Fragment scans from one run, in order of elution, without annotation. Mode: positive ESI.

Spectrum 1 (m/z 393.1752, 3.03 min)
79.1076   12
87.0292   12
149.0177   66
165.0890   64
181.0459   46
213.1012   72
215.1254   56
229.1430   78
233.1374   37
248.9848   78
291.0351   51
298.0677   35
302.7917   42
307.3462   66
315.1003   100
324.0252   83
327.1562   51
328.1715   44
338.8581   47
344.9276   22
357.1656   69
365.1921   45
369.0268   35
375.1968   15
381.7779   16
386.2296   49
391.0898   33

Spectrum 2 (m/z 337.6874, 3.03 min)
89.0591   39
133.0903   24
134.0880   39
158.9907   24
161.0554   29
167.0426   24
167.0714   40
168.0702   25
192.0103   30
192.0833   21
214.0761   27
231.0801   29
237.0214   26
241.9706   25
259.1176   26
265.1452   23
284.1863   28
285.1791   36
287.0589   33
288.0891   33
290.0854   20
297.1055   22
305.0698   20
309.9283   22
315.1103   42
315.1609   100
321.9167   24
329.2276   25

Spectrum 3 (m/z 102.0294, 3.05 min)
84.9572   100
85.0266   34
88.0255   35
91.0271   28
91.0487   8

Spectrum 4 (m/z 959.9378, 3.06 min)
189.0938   73
223.0751   67
312.0605   47
319.1115   97
329.1012   55
342.0033   43
369.1578   53
376.8996   57
383.0697   58
434.9862   48
441.1417   57
477.1133   56
487.0681   40
493.1291   63
495.0183   64
516.1057   100
521.0515   88
544.1434   45
575.1753   54
605.2447   48
619.1639   83
641.1465   51
652.0278   55
698.3279   50
777.1364   40
859.0475   51
890.7605   63
916.1065   71

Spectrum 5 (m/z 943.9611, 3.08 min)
205.0438   50
273.0244   41
287.1230   43
293.0806   49
331.1514   100
345.1633   36
347.1573   33
353.0968   31
363.1401   85
365.1265   38
373.0645   37
400.0671   33
441.0393   35
451.9992   44
457.1264   66
512.1990   46
521.1686   32
552.7847   48
603.2163   74
604.2137   35
605.2142   38
619.1602   58
655.1787   34
658.1786   36
755.6047   48
840.0669   41
844.6419   34
849.5742   31

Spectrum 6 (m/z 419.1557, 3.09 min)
167.0692   53
183.0625   9
205.0830   10
217.0854   28
247.0970   14
263.0998   9
265.1052   8
272.0637   9
282.0892   14
292.0687   8
294.0841   8
305.0775   9
307.1007   11
310.0854   10
315.0860   42
330.1087   100
331.1153   45
338.1138   8
339.1227   11
343.1217   13
344.1182   9
351.1219   21
369.1316   16
383.1488   50
384.1505   17
401.1604   70
402.1621   16
410.2336   9

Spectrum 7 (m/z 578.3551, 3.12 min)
89.0579   11
103.0738   37
133.0848   32
147.0999   29
177.1141   13
178.1129   4
191.1267   3
209.1385   3
235.1571   7
297.1934   5
327.2050   4
341.2326   4
357.1536   4
394.0518   4
470.3134   3
477.9985   3
501.8177   3
517.3220   4
554.2849   3
561.3464   100
561.4196   3
562.3481   22
563.3557   6

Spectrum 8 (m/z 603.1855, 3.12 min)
147.0446   51
161.0564   39
185.0372   46
228.0634   52
337.0686   56
341.1921   40
372.8780   48
377.0911   57
379.0317   44
390.0548   43
401.1006   31
406.1349   67
411.1591   34
413.1460   70
413.2100   35
413.2620   50
416.0821   48
417.1438   35
432.1582   33
441.1526   52
444.9037   34
458.8280   44
474.1788   52
491.3426   42
553.2451   42
600.1567   47
600.3084   51
601.3040   100

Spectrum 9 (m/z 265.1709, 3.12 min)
93.0674   63
95.0850   50
99.0784   66
107.0834   34
118.0701   25
119.0863   54
125.0558   71
127.0381   61
149.0527   59
151.1158   45
173.0923   23
177.1635   38
187.1470   63
191.1067   59
201.1635   32
208.8619   24
210.0250   41
215.1035   59
217.1171   11
219.1746   100
229.0450   43
237.1931   59
247.0411   48
248.1739   55
263.2069   32

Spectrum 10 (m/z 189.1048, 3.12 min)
97.1020   46
125.0953   52
131.9265   37
144.0697   57
146.0418   56
162.0070   43
170.9619   100

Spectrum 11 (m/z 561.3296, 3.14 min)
87.0434   19
103.0728   77
103.0893   21
104.0796   37
133.0850   100
135.0929   38
147.1030   100
148.1069   50
167.0343   16
175.0940   33
175.1129   18
177.1149   79
181.0464   19
191.1192   19
191.1481   17
219.1239   21
221.1408   46
235.1525   28
323.2100   18
371.2415   36
385.1750   22
386.1798   18
427.0568   23
428.1833   18
443.3369   18
450.1275   19
455.2944   27
545.9725   21

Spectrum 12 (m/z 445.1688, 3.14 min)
123.0411   8
171.1201   6
181.0438   6
201.1123   8
231.0600   6
262.1330   5
278.0773   8
289.0909   6
295.0880   6
315.9691   6
327.1116   5
329.0962   6
343.1109   7
348.8565   6
357.1735   6
375.1707   7
378.1495   7
390.4472   5
391.7199   8
392.1092   6
394.0362   9
411.1820   6
425.9050   8
429.1819   7
431.1659   5
433.0674   5
443.1252   9
443.2351   100

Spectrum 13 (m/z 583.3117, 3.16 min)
219.0605   60
237.1528   89
265.1512   100
267.1000   67
325.0944   45
350.4215   63
353.0087   59
359.0938   54
372.0569   49
392.0238   70
394.1355   67
403.1214   55
408.8549   75
419.1507   55
433.2275   64
437.1190   61
439.1819   47
478.1180   98
491.0029   43
510.7501   95
526.7417   86
541.1319   44
544.3299   73
555.7900   55
574.2101   70
576.7706   44
581.2026   89
581.4626   52

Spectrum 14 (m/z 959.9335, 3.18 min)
153.0536   85
218.0571   96
301.1010   37
331.1570   81
371.1320   53
447.9214   62
448.7724   63
459.1420   64
545.9421   73
571.8664   100
593.7170   42
610.3051   47
641.2882   68
652.8932   40
670.4425   39
674.6917   59
683.9632   56
685.2192   59
714.1886   36
715.7847   62
726.3447   38
729.2011   54
743.2635   53
806.6485   36
825.3531   72
825.9907   33
869.6573   62
930.6185   43

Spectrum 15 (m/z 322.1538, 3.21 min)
103.0744   95
133.0806   66
134.0893   39
151.1161   42
175.0186   28
175.0661   11
181.0508   70
189.0098   39
189.0446   79
199.1088   35
207.0560   100
218.1007   45
233.0721   54
269.1058   30
283.0549   61
286.3135   28
300.1527   63
303.0457   67
304.1309   42
305.1124   63
305.2227   61
315.1103   87

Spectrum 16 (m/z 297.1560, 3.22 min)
194.0719   24
202.0516   35
203.0449   26
211.0728   25
215.0789   10
219.1146   24
220.0893   23
232.0844   30
235.0378   21
237.0848   37
240.1132   31
247.9266   25
249.0763   15
256.1689   45
279.1300   100
279.1771   31
280.1388   30
280.8964   45
285.0841   57

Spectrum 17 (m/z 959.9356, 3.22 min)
283.0892   85
319.1550   56
371.1272   100
373.1200   64
412.9254   69
424.4684   80
502.7832   70
510.3052   100
546.3906   69
591.2856   87
625.2189   59
626.0719   55
631.1902   71
647.3807   62
712.2638   73
723.4238   54
727.6487   78
734.9171   75
736.5165   76
740.2142   63
744.7670   93
749.2693   82
752.6654   63
799.3055   98
824.8448   78
898.3094   55
906.2584   92
957.3542   90

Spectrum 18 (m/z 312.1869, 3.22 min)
89.0602   37
103.0742   100
124.0798   48
133.0850   37
144.0786   42
147.0984   38
149.1288   35
151.0545   16
169.0567   34
177.1170   42
191.0992   33
191.8952   48
205.1325   34
205.1602   43
209.1185   46
209.1380   44
211.1132   55
221.1400   52
226.1761   38
251.1246   30
258.8905   33
283.1702   52
293.1001   29
294.1815   43
294.9312   67
304.9105   53
309.7953   12
309.8663   16

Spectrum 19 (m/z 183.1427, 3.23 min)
88.9503   12
89.9338   9
100.0725   48
113.9599   11
115.9804   10
130.9659   8
131.9715   5
156.1353   100
157.1421   33
159.9665   40
161.0954   12
162.0066   7
167.0185   9
177.9639   8
177.9805   8

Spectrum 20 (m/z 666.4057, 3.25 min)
89.0594   17
103.0752   32
104.0737   5
117.1077   3
133.0865   28
147.0989   33
175.1008   5
177.1122   12
178.1139   7
191.1290   6
191.1758   4
221.1412   6
233.0761   7
234.0760   6
323.3866   4
327.2120   5
341.2153   6
411.2567   5
459.2672   4
479.7773   4
494.3500   3
536.4815   4
571.4645   4
649.4032   100
649.4578   6
650.4052   25
651.4046   7
652.4187   4

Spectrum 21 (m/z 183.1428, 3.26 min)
83.0502   16
100.0713   21
156.1381   100
156.1851   6
157.1433   14
157.1703   5
159.9841   15
164.0619   5
165.0917   25
165.1586   14
166.9558   11
172.9688   13
176.9010   13
177.9770   4

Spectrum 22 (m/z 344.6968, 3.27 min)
89.0581   15
103.0743   39
133.0627   10
133.0856   32
137.0634   24
147.0998   19
151.0820   14
155.0680   10
163.0732   18
173.0950   15
174.0707   11
181.0489   100
199.0577   19
207.0640   11
210.1299   12
212.0951   15
217.1183   16
218.0968   18
231.1203   10
237.0235   12
240.1094   11
254.1668   11
283.0976   13
283.1617   12
323.1566   11
325.0933   24
336.1961   16
337.1971   11

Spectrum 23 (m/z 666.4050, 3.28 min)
97.0263   8
103.0734   33
133.0823   10
141.0683   11
147.1014   12
177.0876   8
186.9886   10
191.1312   10
205.0864   9
233.0811   100
234.0746   9
235.0838   13
269.0757   18
316.2115   11
325.1613   13
336.8350   10
359.9839   8
364.9918   8
448.6539   12
456.8212   8
464.0569   9
488.0667   8
506.4917   11
546.6595   14
649.4158   8
649.7822   10
650.3856   8
658.8168   9

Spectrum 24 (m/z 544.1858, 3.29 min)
111.0407   5
133.0765   5
155.0731   5
181.0485   100
182.0493   16
185.0813   32
199.0609   18
209.0791   5
215.0190   5
235.1018   5
241.0704   5
249.3136   4
283.8962   4
319.1151   6
325.0871   9
343.1035   8
343.1820   7
344.1087   10
345.1057   5
373.0407   5
405.0793   5
447.0054   5
482.1047   5
496.8000   4
497.9897   5
531.8343   6
541.2744   5
542.1703   4

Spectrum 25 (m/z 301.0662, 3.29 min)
147.0415   15
147.9992   18
149.0111   17
181.0482   100
182.0527   25
188.0477   14
199.9936   4
203.1066   12
212.9911   22
217.1595   21
229.0011   17
241.0891   17
247.0736   22
253.0745   17
264.0071   21
273.1295   28
275.0378   12
285.2156   22
287.0394   7
295.0495   18
296.0512   16
297.1438   12
299.1490   13

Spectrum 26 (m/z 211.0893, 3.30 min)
105.0318   69
141.9595   9
149.0578   100
164.9263   22
193.0002   17

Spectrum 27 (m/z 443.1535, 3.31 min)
135.0406   63
151.0385   32
175.1016   64
177.1188   78
191.0321   66
191.1241   54
233.0844   70
235.8965   81
237.8591   55
244.9912   65
251.0875   71
265.1643   54
278.0527   61
291.0222   58
299.0713   67
327.2028   45
331.1335   40
337.0938   43
363.1043   53
366.0597   50
371.2180   78
373.9363   76
375.0924   62
396.9928   75
425.1301   61
437.2661   63
440.1428   34
441.1899   100

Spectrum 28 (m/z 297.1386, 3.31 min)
99.0775   32
121.0362   12
133.0645   23
151.0383   100
152.0427   12
155.0641   27
177.0871   12
180.9743   19
183.0640   15
191.1456   16
192.9803   14
199.0781   30
208.0148   13
209.0476   12
237.0867   18
247.0828   13
258.0725   17
258.2478   18
261.0205   13
261.1514   14
262.9021   12
274.1310   12
278.1578   13
279.1370   92
281.1383   14
286.0784   48
290.8960   12
295.2551   16

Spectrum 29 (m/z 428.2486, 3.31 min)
83.0179   16
87.0424   26
89.0564   17
107.0778   17
133.0832   100
156.0740   19
181.0477   21
204.0812   16
207.0623   18
221.1318   13
239.1529   15
283.1187   23
283.1670   14
290.8895   17
292.8668   16
307.2144   16
309.2024   19
317.1270   13
327.0821   13
331.2150   14
343.4117   18
365.1737   17
368.8935   17
369.2083   13
373.2219   14
387.0826   16
400.8352   15
409.0556   22

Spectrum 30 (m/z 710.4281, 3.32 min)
103.0717   61
133.0857   59
147.1001   23
177.0594   15
177.1082   52
194.0870   14
209.0742   11
219.1230   21
221.1364   13
239.0864   10
283.1711   12
364.1098   14
372.9567   10
422.1245   11
429.2747   12
434.0557   10
451.4896   13
479.9676   12
482.3402   15
520.9176   14
606.5634   11
618.6707   12
630.3025   10
659.0781   10
693.4293   100
694.4305   38
698.1139   11
707.7546   11

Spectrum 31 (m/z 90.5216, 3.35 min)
79.0148   34
88.0219   100

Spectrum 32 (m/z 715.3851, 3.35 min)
95.0519   78
167.1198   42
181.0516   100
192.0097   45
211.1691   58
225.1060   37
258.0676   43
297.1333   39
319.1690   39
382.0615   35
431.1441   50
434.0649   66
465.8312   46
520.1299   47
540.2221   49
543.0948   43
551.1937   44
561.4912   46
573.3126   54
580.7542   69
612.5101   54
631.1699   60
638.1094   35
660.8901   37
666.6232   47
699.0753   45
712.3160   50
712.4630   45

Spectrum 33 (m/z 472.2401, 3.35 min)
89.0620   37
128.0750   36
133.0850   100
137.0562   30
167.0706   38
177.1096   29
199.1296   32
211.1251   32
219.0932   23
227.0648   27
253.1111   26
270.0364   27
276.1540   38
327.1935   29
333.1291   35
343.0840   45
349.1014   27
367.2083   31
388.8964   28
410.0052   46
413.1562   24
414.1578   28
461.2705   65
461.7655   38
462.7855   34
469.2488   60
469.7690   50
470.2514   60

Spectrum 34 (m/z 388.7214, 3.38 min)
89.0578   29
103.0737   100
117.0924   12
133.0854   68
147.1004   12
166.0900   14
167.0699   22
177.1118   36
178.1142   19
188.1023   17
195.1098   14
217.1294   14
228.1465   14
239.1392   17
240.1154   13
276.1531   33
283.1774   17
284.1465   14
284.8683   12
305.1758   17
327.2010   18
356.1155   15
366.7009   17
367.1838   13
377.8782   12
378.2486   13
380.2212   51
380.7206   26

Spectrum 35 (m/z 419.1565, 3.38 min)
156.1459   4
168.0356   4
170.0744   3
171.0429   6
181.0560   4
183.0634   9
187.0806   6
193.0843   4
203.0645   6
204.0753   5
207.0605   6
216.0780   12
217.0889   14
218.0975   7
219.0995   11
231.0985   10
232.1032   6
248.0797   4
277.0838   4
291.1074   3
388.2122   12
388.2490   4
389.7137   4
399.1952   9
400.8542   4
401.1602   100
402.1581   28
403.1620   4

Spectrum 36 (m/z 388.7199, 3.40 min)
89.0580   88
103.0740   100
107.0692   47
174.0764   63
177.1071   49
185.0801   37
192.1324   41
226.1383   49
235.0440   42
237.0021   35
237.0462   35
253.1086   47
260.0967   37
261.9809   51
284.1352   39
294.8974   46
299.0327   45
303.1957   32
332.8593   32
341.2422   34
348.8685   49
350.6849   33
352.8673   45
354.1606   49
359.2525   35
379.0753   34
379.1595   32
381.1201   69

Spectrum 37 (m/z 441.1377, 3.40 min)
137.0675   56
158.0936   49
182.9932   52
185.1214   37
197.1499   46
240.0551   40
243.1299   49
251.0741   50
295.0131   31
301.1637   51
303.1436   36
309.1673   33
323.9500   39
327.1259   100
338.1169   47
356.0860   51
372.4078   61
378.1547   44
395.0421   60
401.2814   41
403.2158   54
407.2396   55
411.0696   33
423.9016   30
431.8448   46
434.1408   45
439.1304   36
439.2364   38

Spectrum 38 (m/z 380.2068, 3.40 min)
89.0658   44
103.0716   30
105.0809   42
133.0858   100
137.0586   29
147.1046   23
177.1103   59
182.9928   35
195.1099   40
205.0481   37
210.1407   47
220.0719   16
239.1424   48
239.2341   32
240.2272   18
284.8600   31
285.0663   34
288.1281   46
300.0078   35
308.9196   41
311.0119   32
311.0867   33
337.9805   26
349.1899   29
360.2465   17
361.1185   53
377.2474   21
378.2304   28

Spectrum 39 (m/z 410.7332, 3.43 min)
89.0609   73
103.0746   100
117.0937   16
133.0829   57
134.0856   16
147.0986   40
177.1133   27
188.1013   15
195.1096   14
203.0569   14
217.1243   15
232.1279   24
240.1079   14
253.1598   16
285.3156   17
300.9624   13
313.0107   14
331.1677   14
332.0962   13
358.9064   16
388.1986   22
401.2491   16
402.2336   39
402.7398   16

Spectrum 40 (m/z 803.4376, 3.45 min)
176.0749   83
243.1332   60
305.0843   50
307.1896   52
313.0838   46
335.1215   55
342.1167   69
351.1193   100
353.0955   50
355.1137   52
384.0509   48
411.1171   55
467.1051   59
484.1318   60
487.9437   81
497.1906   59
569.0502   64
587.1660   60
597.7377   53
608.4946   53
611.7851   54
622.2308   83
628.8450   62
639.0714   51
647.3738   73
747.8534   60
755.9679   74
801.7867   67

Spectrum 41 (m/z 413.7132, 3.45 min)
133.0833   24
175.0402   20
177.1135   40
181.0494   22
223.0113   28
230.9507   29
257.1161   39
273.8527   40
290.1046   24
292.8633   34
292.9840   29
304.1031   27
309.8825   33
331.2133   27
337.1070   15
357.1238   17
358.8933   31
368.8715   40
369.8838   41
384.1002   19
386.7817   22
388.8861   42
403.1224   35
403.7039   21
405.3775   50
411.1410   45
412.1867   44
413.7181   100

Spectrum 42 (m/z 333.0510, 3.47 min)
99.0497   33
137.0618   15
161.0646   26
183.0437   21
187.0809   22
202.1060   24
223.0103   18
233.1073   17
243.1730   22
245.1488   21
247.0870   26
256.8827   19
257.0379   18
258.9289   21
266.1138   6
271.1021   22
276.9011   18
284.1817   31
295.1877   20
297.1696   22
304.0705   18
305.8962   25
314.9110   18
314.9423   21
316.9593   17
331.1265   17
331.1457   20
331.2130   100

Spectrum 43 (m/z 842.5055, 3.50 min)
103.0730   62
104.0754   50
147.1007   69
175.0742   100
177.1135   53
205.1254   50
211.0721   49
290.1798   65
334.0532   68
342.2076   52
388.1641   75
390.1495   85
425.1241   95
449.8226   53
465.3063   71
469.2788   80
476.4580   55
479.9048   77
553.9720   51
558.0732   65
561.3581   58
583.2068   81
614.7249   63
645.8127   96
653.7200   53
708.1965   61
711.4127   69
795.3066   61

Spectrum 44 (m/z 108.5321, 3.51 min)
88.0219   29
90.5244   23
93.0819   4
98.5118   100

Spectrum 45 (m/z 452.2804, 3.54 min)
103.1175   43
107.0708   83
133.0857   63
135.0079   61
177.1469   66
191.1236   76
254.1660   49
259.0089   55
263.1296   66
265.1637   55
267.1199   55
299.9184   56
301.1118   61
319.0663   100
319.1171   44
324.3429   84
338.8742   45
343.1907   67
377.0280   54
378.8733   92
380.1194   58
380.8369   44
392.0168   57
397.9662   66
414.9059   48
417.8623   45
429.8916   79
447.2603   59

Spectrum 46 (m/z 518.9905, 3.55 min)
156.0723   47
163.0768   32
181.1026   44
198.1560   33
211.1735   99
229.1229   33
229.1494   32
247.9303   37
293.9611   46
304.0964   44
317.0451   36
325.7964   35
326.9617   40
339.9414   44
375.0096   48
395.4804   33
397.2238   49
433.9332   35
470.7170   32
476.1352   36
480.5486   32
498.4900   53
499.4820   46
501.2589   37
503.1893   35
503.9448   43
507.4927   100
516.2619   40

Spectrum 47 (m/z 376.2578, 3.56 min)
101.0553   4
107.0862   6
120.0988   4
159.1214   4
181.0384   5
231.1585   3
257.1719   100
257.2950   5
258.1765   20
259.1805   3
260.1831   4
261.1458   4
271.0540   3
276.9403   3
283.1267   3
299.8910   3
327.1007   5
335.0628   3
343.0976   4
349.8398   4
359.1496   3
366.8711   4
371.1500   3

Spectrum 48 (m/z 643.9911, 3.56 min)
166.0235   72
167.0699   96
168.0751   38
177.0542   50
181.0480   62
207.0545   51
255.0469   56
375.0559   50
387.1393   42
399.8957   50
400.0464   57
406.1259   45
426.8463   54
436.0429   52
441.2536   55
452.4818   68
462.1454   45
462.9456   53
466.8643   42
494.7765   100
516.7639   69
526.3434   49
529.2187   43
569.1840   43
595.1615   39
609.1846   40
623.1963   41
627.1935   42

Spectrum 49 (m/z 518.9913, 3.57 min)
99.0783   41
150.9645   33
171.0098   32
181.0491   31
226.1647   37
263.9242   38
265.1668   43
310.8317   41
366.1456   28
370.0514   28
395.4685   41
415.8173   40
422.8431   38
433.5225   30
480.3467   35
484.8141   30
484.9823   34
492.3166   33
492.4912   30
498.4934   88
498.5514   34
498.7545   30
498.9847   70
504.2263   34
507.4853   100
509.3033   27
510.4944   37
517.3609   33

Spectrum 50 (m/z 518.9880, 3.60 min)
131.0547   17
225.0776   12
229.9242   15
270.1784   11
293.0684   13
342.9213   20
347.8404   16
347.8631   16
353.4252   20
360.9759   14
372.4169   13
387.0852   11
391.0609   12
417.1371   14
424.4762   15
433.9384   18
439.1258   16
441.9903   13
480.4845   13
484.8397   11
490.0119   13
491.9951   15
496.4994   23
498.4910   100
500.1163   15
507.4919   55
508.0002   12
508.4958   16

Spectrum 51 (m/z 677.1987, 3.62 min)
81.0600   55
141.9906   43
151.0358   47
165.0891   44
168.0721   48
182.0535   92
296.0679   48
305.1208   58
309.1140   100
316.1977   66
319.1879   49
365.1817   45
436.1030   43
439.1420   56
446.3726   61
467.1555   53
467.8127   47
511.2842   45
551.3347   53
573.8043   47
582.1041   64
591.0211   45
626.2640   59
649.7203   55
652.4315   73
656.8903   60
660.1801   44
672.2174   69

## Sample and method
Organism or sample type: Homo sapiens
Mass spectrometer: maXis
Preparation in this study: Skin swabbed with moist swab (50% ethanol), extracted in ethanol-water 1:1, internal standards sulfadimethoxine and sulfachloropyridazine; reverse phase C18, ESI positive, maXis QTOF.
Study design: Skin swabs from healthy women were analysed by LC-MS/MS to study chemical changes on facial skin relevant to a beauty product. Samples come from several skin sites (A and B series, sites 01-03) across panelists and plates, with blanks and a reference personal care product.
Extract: ethanol-water 1:1
Method: C18 reverse phase, ESI positive, maXis
Clinical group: healthy
Material: facial skin swab
Project: Shiseido skin samples
